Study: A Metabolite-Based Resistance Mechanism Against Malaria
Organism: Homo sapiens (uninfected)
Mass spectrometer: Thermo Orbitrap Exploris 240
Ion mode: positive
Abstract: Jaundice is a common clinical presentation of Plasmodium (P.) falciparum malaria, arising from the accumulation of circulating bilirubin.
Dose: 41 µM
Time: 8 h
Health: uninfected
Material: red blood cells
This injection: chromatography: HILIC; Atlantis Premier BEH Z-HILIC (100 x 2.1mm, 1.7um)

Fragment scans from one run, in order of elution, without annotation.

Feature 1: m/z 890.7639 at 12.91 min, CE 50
<m_z>890.7745 654.3556 886.4170 772.9208 553.3047 637.3411 767.4467 768.4460 719.0316 561.4202</m_z>
<ab>100.00 90.21 89.36 84.32 81.79 80.87 80.72 62.36 61.17 56.35</ab>

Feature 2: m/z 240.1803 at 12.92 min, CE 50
<m_z>133.1757 92.6450</m_z>
<ab>100.00 96.34</ab>

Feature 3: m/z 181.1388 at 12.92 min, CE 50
<m_z>74.0785 61.0590 121.0877 181.1389 145.8778 81.9329 53.9843</m_z>
<ab>100.00 36.60 34.38 22.20 12.13 11.77 11.42</ab>

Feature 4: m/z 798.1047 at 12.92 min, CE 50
<m_z>110.0714 120.0809 84.0806 129.1029 86.0962 457.3754 757.8316 748.8816 608.4116</m_z>
<ab>100.00 42.97 40.80 34.86 34.25 29.03 28.00 25.81 25.39</ab>

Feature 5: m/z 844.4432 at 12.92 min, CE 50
<m_z>110.0712 129.1026 120.0806 113.0106</m_z>
<ab>100.00 35.30 16.93 13.96</ab>

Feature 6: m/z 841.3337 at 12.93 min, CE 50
<m_z>654.3615 773.9297 541.2588</m_z>
<ab>100.00 78.70 56.61</ab>

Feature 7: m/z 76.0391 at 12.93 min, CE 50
<m_z>76.0394 42.0039 61.0547</m_z>
<ab>100.00 71.14 63.87</ab>

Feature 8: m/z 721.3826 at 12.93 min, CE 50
<m_z>110.0708 86.0963 185.7317 135.1817 158.3066 202.7073 398.6131 207.7254 143.8059 96.3714 187.7901 209.5425</m_z>
<ab>100.00 98.83 56.84 56.79 54.83 54.69 52.44 51.66 50.83 49.27 47.63 46.12</ab>

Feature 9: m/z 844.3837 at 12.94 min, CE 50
<m_z>110.0712 129.1028 120.0813 805.2051 261.8645 337.9222 149.9935 142.8506</m_z>
<ab>100.00 29.64 28.22 13.16 11.54 11.41 10.51 10.03</ab>

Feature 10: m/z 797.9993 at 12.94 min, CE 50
<m_z>110.0707 84.0808 86.0965 549.0322</m_z>
<ab>100.00 52.88 45.65 18.82</ab>

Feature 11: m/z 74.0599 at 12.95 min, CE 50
<m_z>46.0651 74.0601</m_z>
<ab>100.00 7.17</ab>

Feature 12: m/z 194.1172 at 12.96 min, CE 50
<m_z>135.0440 194.1169 58.0652 107.0493 46.9184</m_z>
<ab>100.00 53.08 32.23 22.46 7.67</ab>

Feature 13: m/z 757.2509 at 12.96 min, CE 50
<m_z>654.3656 460.6606</m_z>
<ab>100.00 61.62</ab>

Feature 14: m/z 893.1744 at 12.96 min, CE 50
<m_z>495.3904 487.1167 435.5270 469.7846 827.6133 775.9854 789.2596 471.7764 878.4408 578.6229 818.0291 499.2805 605.6542 818.5776 881.4763 442.2250 731.1162 469.0559 771.5958 592.0312 447.3705 463.3680 463.5250 562.1769</m_z>
<ab>100.00 98.94 98.77 98.61 94.84 93.53 93.28 91.24 90.25 89.60 89.11 88.70 88.37 88.12 87.22 87.06 84.52 84.28 82.88 82.19 81.20 79.61 77.56 77.07</ab>

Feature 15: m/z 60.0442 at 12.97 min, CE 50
<m_z>60.0443 43.0178 42.0337</m_z>
<ab>100.00 38.16 2.13</ab>

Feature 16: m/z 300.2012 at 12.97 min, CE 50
<m_z>94.1108 264.1568 239.2445 193.2044</m_z>
<ab>100.00 91.21 83.98 78.42</ab>

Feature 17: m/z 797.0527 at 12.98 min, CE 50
<m_z>4341.0127 796.3671</m_z>
<ab>100.00 75.20</ab>

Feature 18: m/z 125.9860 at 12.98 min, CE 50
<m_z>108.0444 103.1091 84.9591</m_z>
<ab>100.00 36.57 32.42</ab>

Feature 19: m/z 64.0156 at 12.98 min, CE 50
<m_z>59.0918 56.9536 47.3869</m_z>
<ab>100.00 95.26 90.72</ab>

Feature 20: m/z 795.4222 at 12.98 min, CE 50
<m_z>505.1604 226.1628 251.8006 135.8609</m_z>
<ab>100.00 95.90 93.07 89.79</ab>

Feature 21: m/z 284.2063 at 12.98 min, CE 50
<m_z>54.1545 228.4200 64.3607 94.4177 121.0150 72.9699</m_z>
<ab>100.00 97.90 96.68 85.99 83.06 81.59</ab>

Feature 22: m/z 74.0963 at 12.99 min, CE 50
<m_z>74.0963 46.0650</m_z>
<ab>100.00 10.05</ab>

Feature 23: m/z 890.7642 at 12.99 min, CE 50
<m_z>654.3565 820.4893 655.3597 767.4476 861.4718 604.6060</m_z>
<ab>100.00 90.62 76.27 75.20 70.21 68.21</ab>

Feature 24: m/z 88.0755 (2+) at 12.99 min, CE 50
<m_z>88.0756 70.0651 43.0177 111.7839 43.0541 93.1578 50.2198 41.9898</m_z>
<ab>100.00 43.36 15.88 8.62 7.57 7.51 7.46 7.04</ab>

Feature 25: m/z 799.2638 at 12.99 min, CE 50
<m_z>3139.6895 1237.1720</m_z>
<ab>100.00 97.95</ab>

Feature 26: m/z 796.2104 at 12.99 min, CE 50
<m_z>110.0714 630.6457 94.1046 368.6698 322.9319 417.6736</m_z>
<ab>100.00 50.24 42.09 40.50 39.92 39.58</ab>

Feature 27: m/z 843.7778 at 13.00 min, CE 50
<m_z>436.3950</m_z>
<ab>100.00</ab>

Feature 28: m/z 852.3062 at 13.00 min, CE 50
<m_z>110.0716 129.1025 94.1238 94.1313 306.7091 120.0813 702.8996</m_z>
<ab>100.00 36.13 33.62 29.81 27.73 27.69 26.73</ab>

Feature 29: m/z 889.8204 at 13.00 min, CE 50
<m_z>110.0711 120.0808 129.1026 467.3713</m_z>
<ab>100.00 23.97 22.08 10.30</ab>

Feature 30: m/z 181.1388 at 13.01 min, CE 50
<m_z>74.0785 61.0589 121.0872 181.1390 135.1143 164.1126 76.0942 117.1037 75.0626 120.1028</m_z>
<ab>100.00 36.38 22.31 20.24 10.12 4.80 3.65 3.23 1.89 1.01</ab>

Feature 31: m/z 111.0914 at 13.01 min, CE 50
<m_z>111.0915 70.0650</m_z>
<ab>100.00 19.80</ab>

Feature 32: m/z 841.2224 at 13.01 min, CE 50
<m_z>838.0102 654.3568 767.4343 692.3729 425.8588</m_z>
<ab>100.00 79.66 69.17 62.11 50.53</ab>

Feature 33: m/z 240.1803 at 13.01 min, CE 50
<m_z>89.0599 197.8469 124.8478 87.9485</m_z>
<ab>100.00 93.80 78.76 74.80</ab>

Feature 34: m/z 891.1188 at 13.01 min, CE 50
<m_z>767.4502 749.4247 654.3603 772.4429 503.5965 547.2613</m_z>
<ab>100.00 87.65 84.28 51.21 46.72 45.03</ab>

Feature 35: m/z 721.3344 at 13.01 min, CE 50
<m_z>110.0717 84.0810 86.0960 280.0715</m_z>
<ab>100.00 64.75 60.64 39.33</ab>

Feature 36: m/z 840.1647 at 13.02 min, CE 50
<m_z>110.0711 443.9991 553.0906 98.9144 316.3879 101.8721 146.0448</m_z>
<ab>100.00 47.34 44.21 42.41 41.16 38.84 37.01</ab>

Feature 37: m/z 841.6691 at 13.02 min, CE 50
<m_z>767.4449 533.4124</m_z>
<ab>100.00 94.25</ab>

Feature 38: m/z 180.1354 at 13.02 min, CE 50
<m_z>73.0751 74.0787 61.0590 120.0841 180.1362 69.9644</m_z>
<ab>100.00 53.08 43.41 35.28 26.25 15.81</ab>

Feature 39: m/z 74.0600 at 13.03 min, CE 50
<m_z>46.0651 74.0602</m_z>
<ab>100.00 7.24</ab>

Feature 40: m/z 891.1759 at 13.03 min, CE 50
<m_z>654.3613 767.4375 466.2821 637.3254</m_z>
<ab>100.00 77.10 63.04 54.28</ab>

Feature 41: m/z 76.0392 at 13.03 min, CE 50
<m_z>43.6805 76.0396 46.6956</m_z>
<ab>100.00 82.71 75.34</ab>

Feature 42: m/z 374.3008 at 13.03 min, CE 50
<m_z>202.7273 98.8979 157.3703 110.2618 204.1721 102.9607</m_z>
<ab>100.00 97.80 94.73 94.34 93.51 89.26</ab>

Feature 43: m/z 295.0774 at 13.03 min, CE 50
<m_z>72.1444 60.7114 91.9455 94.6871 65.7187 65.3213</m_z>
<ab>100.00 98.19 97.31 94.24 93.02 90.62</ab>

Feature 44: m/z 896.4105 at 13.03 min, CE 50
<m_z>855.9300 688.6104 818.5649 404.9207 599.6571 804.6376 551.2864 675.3940 470.5567 862.5255 875.2463 414.4054 658.6025 461.7998 482.2674 577.9902 636.7094 721.5577 701.6488 570.2617 514.6828 468.4374</m_z>
<ab>100.00 91.95 88.82 87.20 86.62 85.81 82.27 80.19 79.66 79.49 79.32 79.03 77.06 75.78 72.71 71.96 71.73 71.32 69.58 69.41 68.95 67.73</ab>

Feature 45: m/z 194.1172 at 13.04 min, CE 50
<m_z>135.0440 194.1168 58.0651 107.0492 113.8756</m_z>
<ab>100.00 67.92 30.74 24.19 5.40</ab>

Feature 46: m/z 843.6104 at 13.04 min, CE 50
<m_z>110.0710 129.1029 141.8286 426.1961 445.4019</m_z>
<ab>100.00 30.40 16.75 16.28 15.03</ab>

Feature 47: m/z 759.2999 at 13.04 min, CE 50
<m_z>110.0712 84.0806 86.0960 218.5030 186.7164</m_z>
<ab>100.00 73.83 39.43 39.21 34.94</ab>

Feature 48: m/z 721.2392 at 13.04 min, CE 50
<m_z>110.0712 86.0970 131.1550 407.6838</m_z>
<ab>100.00 98.00 71.68 63.43</ab>

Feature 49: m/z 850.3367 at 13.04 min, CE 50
<m_z>110.0708 111.2925 187.4567 114.9257</m_z>
<ab>100.00 63.96 63.28 60.11</ab>

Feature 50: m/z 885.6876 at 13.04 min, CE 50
<m_z>110.0715 611.0826 139.8375 176.6745 272.5575</m_z>
<ab>100.00 49.73 48.49 47.05 44.48</ab>

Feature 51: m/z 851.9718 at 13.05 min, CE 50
<m_z>110.0712 94.0266 637.5137 94.0348</m_z>
<ab>100.00 32.84 32.06 30.93</ab>
